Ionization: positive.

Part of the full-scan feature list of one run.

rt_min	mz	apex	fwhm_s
7.69	723.499	1.6e4	4
7.69	794.581	1.6e4	3
7.69	193.158	1.2e4	3
7.69	818.597	1.2e4	4
7.69	207.173	1.2e4	3
7.69	147.116	1.2e4	3
7.69	163.148	1.2e4	3
7.69	546.485	1.1e4	3
7.69	149.132	1.1e4	3
7.69	774.539	1.1e4	3
7.69	133.100	1.0e4	3
7.69	179.143	9.5e3	3
7.69	543.475	9.4e3	3
7.69	221.227	9.2e3	3
7.69	700.489	8.1e3	4
7.69	437.195	7.8e3	3
7.69	803.516	7.7e3	3
7.69	135.117	7.2e3	3
7.69	610.419	7.1e3	3
7.69	360.221	7.1e3	4
7.69	165.125	6.5e3	3
7.69	722.506	6.1e3	11
7.69	303.218	5.9e3	4
7.69	91.054	5.7e3	3
7.69	109.100	5.5e3	3
7.69	797.623	5.4e3	4
7.69	896.533	5.3e3	4
7.69	729.581	4.9e3	4
7.69	599.502	4.8e3	4
7.69	561.491	4.8e3	2
7.69	498.447	4.6e3	2
7.69	747.483	4.5e3	4
7.69	856.576	4.0e4	3
7.69	325.211	3.2e4	3
7.69	725.830	3.2e4	3
7.69	802.534	3.1e4	3
7.69	724.519	1.9e4	4
7.69	789.621	1.9e4	31
7.69	666.477	1.7e4	3
7.69	814.570	1.7e4	4
7.69	745.476	1.6e4	3
7.69	742.546	1.5e4	3
7.69	746.594	1.5e4	37
7.69	808.871	1.3e4	3
7.69	783.072	1.2e4	3
7.69	771.498	1.1e4	4
7.69	764.541	1.0e4	4
7.69	840.584	9.7e3	3
7.69	821.525	9.6e3	5
7.69	393.197	9.4e3	3
7.69	344.242	9.3e3	4
7.69	718.572	8.8e3	18
7.69	518.320	8.4e3	3
7.69	813.558	8.3e3	4
7.69	341.161	7.6e3	4
7.69	105.069	7.2e3	3
7.69	848.540	6.7e3	4
7.69	772.609	6.1e3	19
7.69	550.425	6.0e3	3
7.69	745.594	5.3e3	24
7.70	850.549	2.5e4	4
7.70	792.579	1.7e4	4
7.70	361.233	1.5e4	39
7.70	846.530	1.2e4	5
7.70	793.552	1.0e4	5
7.70	639.388	9.5e3	3
7.70	898.548	8.6e3	4
7.70	119.085	8.0e3	3
7.70	261.130	6.2e3	25
7.70	626.395	5.7e3	25
7.70	572.403	5.3e3	3
7.70	735.583	4.8e3	41
7.70	536.368	4.6e3	3
7.70	844.522	4.4e3	5
7.70	872.537	2.4e4	4
7.70	600.400	1.7e4	3
7.70	194.153	1.5e4	95
7.70	621.438	1.0e4	55
7.70	578.417	1.0e4	4
7.70	707.378	1.0e4	3
7.70	406.264	6.0e3	40
7.71	876.564	8.1e3	4
7.72	645.297	1.5e4	12
7.72	494.318	7.5e3	26
7.73	537.339	2.5e4	23
7.73	343.787	6.8e3	22
7.73	185.115	7.3e3	27
7.73	415.234	5.5e3	3
7.74	353.265	7.1e3	3
7.75	343.286	1.5e4	22
7.76	713.443	4.7e3	18
7.76	196.313	4.4e3	25
7.76	731.539	7.4e3	2
7.77	229.139	6.9e3	10
7.78	628.500	6.0e3	2
7.78	359.237	5.0e3	9
7.78	731.526	7.5e3	3
7.79	492.345	2.3e4	3
7.79	369.337	1.6e4	3
7.79	510.585	9.5e3	2
7.79	723.518	6.2e3	4
7.79	210.128	6.8e3	3
7.80	427.304	6.3e3	57
7.80	574.628	3.9e4	3
7.80	590.360	3.6e4	3
7.80	512.480	3.0e4	1
7.80	515.312	2.7e4	4
7.80	104.106	2.7e4	5
7.80	552.829	2.2e4	2
7.80	534.390	1.2e4	4
7.80	674.309	1.1e4	3
7.80	659.359	7.6e3	3
7.80	584.472	7.0e3	3
7.80	295.678	6.3e3	4
7.80	642.371	6.1e3	4
7.80	552.950	5.9e3	2
7.81	538.483	1.0e4	3
7.81	167.987	4.5e3	15
7.81	313.255	5.5e3	2
7.82	387.182	1.0e4	3
7.82	438.501	4.9e3	3
7.82	375.228	2.1e4	3
7.82	540.448	9.5e3	3
7.82	265.253	7.9e3	4
7.83	339.289	1.7e4	3
7.83	379.279	7.0e3	4
7.83	558.353	2.5e4	3
7.83	379.283	6.2e3	3
7.84	496.422	7.5e3	3
7.84	261.130	5.3e3	5
7.84	796.590	5.2e3	5
7.85	289.254	1.8e4	3
7.85	766.559	1.6e4	3
7.85	501.378	6.8e3	3
7.85	251.237	5.9e3	3
7.85	271.242	5.5e3	2
7.85	351.227	1.8e4	3
7.85	804.839	8.8e3	4
7.85	345.210	8.4e3	3
7.85	366.189	6.5e3	3
7.86	457.349	9.1e3	3
7.87	774.541	6.0e3	10
7.87	766.545	1.5e4	7
7.87	559.131	1.2e4	2
7.87	371.099	8.9e3	2
7.87	199.187	8.1e3	54
7.87	355.067	7.0e3	2
7.89	444.331	1.6e4	84
7.89	165.990	1.0e4	38
7.89	867.540	1.1e4	23
7.89	217.104	5.7e3	11
7.89	915.543	4.9e3	32
7.89	115.963	4.6e3	23
7.90	236.073	5.1e3	10
7.90	90.508	3.8e4	23
7.90	103.955	1.6e4	25
7.90	533.387	1.1e4	40
7.91	91.505	1.5e4	23
7.91	889.525	1.4e4	20
7.91	478.326	5.3e3	18
7.91	796.514	5.0e3	5
7.91	229.139	7.3e3	5
7.92	620.436	3.3e4	77
7.92	488.358	2.8e4	65
7.92	141.984	3.2e4	24
7.92	279.092	2.0e4	78
7.92	140.996	1.3e4	18
7.92	708.488	9.9e3	64
7.92	100.956	6.5e3	25
7.93	664.462	2.1e4	86
7.93	229.142	7.6e3	2
7.93	329.270	6.0e3	20
7.93	143.959	8.6e3	23
7.93	489.361	7.3e3	68
7.93	890.526	6.0e3	20
7.93	472.362	5.1e3	19
7.94	98.961	1.6e4	23
7.94	217.107	6.2e3	4
7.94	428.335	5.9e3	8
7.94	328.320	1.1e4	3
7.94	99.513	1.0e4	22
7.94	142.988	5.1e3	24
7.94	100.510	5.0e3	22
7.95	184.985	1.4e4	23
7.95	229.139	7.2e3	5
7.95	186.981	6.1e3	22
7.95	666.475	5.1e3	3
7.97	604.434	1.5e4	5
7.97	626.407	9.3e3	9
7.97	731.540	7.3e3	12
7.97	667.555	5.8e3	2
7.98	667.562	6.4e3	4
7.98	550.279	6.2e3	3
7.98	420.321	5.1e3	4
7.98	745.563	4.4e3	2
7.98	516.572	3.5e4	4
7.98	322.347	3.2e4	4
7.98	494.877	3.1e4	3
7.98	473.300	3.1e4	4
7.98	340.357	9.5e3	4
